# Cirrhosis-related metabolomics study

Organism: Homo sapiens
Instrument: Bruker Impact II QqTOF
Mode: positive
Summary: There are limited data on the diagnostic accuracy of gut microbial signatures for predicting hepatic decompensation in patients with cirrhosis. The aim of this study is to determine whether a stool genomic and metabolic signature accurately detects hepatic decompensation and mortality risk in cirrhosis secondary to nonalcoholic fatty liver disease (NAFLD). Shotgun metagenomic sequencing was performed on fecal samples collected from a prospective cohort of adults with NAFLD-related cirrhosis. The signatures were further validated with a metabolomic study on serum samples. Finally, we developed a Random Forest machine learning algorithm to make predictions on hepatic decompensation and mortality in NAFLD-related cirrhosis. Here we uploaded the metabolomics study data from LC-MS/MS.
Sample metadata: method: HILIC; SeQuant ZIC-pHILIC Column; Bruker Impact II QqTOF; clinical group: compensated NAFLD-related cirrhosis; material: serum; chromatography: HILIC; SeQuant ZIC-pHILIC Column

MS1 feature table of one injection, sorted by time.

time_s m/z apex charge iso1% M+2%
256 919.648 1.1e3 - - -
256 853.404 1.0e3 - - -
256 864.612 9.6e2 - - -
256 699.336 8.9e2 - - -
256 871.612 8.8e2 2 147 -
256 823.785 8.5e2 - - -
256 859.401 8.4e2 - - -
259 248.076 2.2e3 - - -
259 214.149 2.2e3 - - -
259 109.080 2.0e3 - - -
259 754.335 1.9e3 - - -
259 759.943 1.8e3 - - -
259 754.140 1.8e3 - - -
259 791.962 1.7e3 - - -
259 780.356 1.7e3 - - -
259 771.748 1.7e3 - - -
259 765.744 1.7e3 - - -
259 821.383 1.5e3 - - -
259 792.362 1.5e3 - - -
259 836.590 1.5e3 - - -
259 868.613 1.4e3 - - -
259 827.584 1.4e3 - - -
259 718.912 1.4e3 - - -
259 821.180 1.4e3 - - -
259 724.718 1.3e3 - - -
259 817.977 1.3e3 - - -
259 783.755 1.3e3 - - -
259 807.567 1.3e3 - - -
259 719.113 1.3e3 - - -
259 782.955 1.3e3 1 80 -
259 716.112 1.3e3 - - -
259 733.726 1.3e3 - - -
259 826.584 1.1e3 - - -
259 829.577 1.0e3 - - -
259 786.756 9.8e2 - - -
259 710.706 9.4e2 - - -
259 768.150 9.4e2 - - -
259 689.823 9.4e2 - - -
259 862.411 8.8e2 - - -
259 822.079 8.3e2 - - -
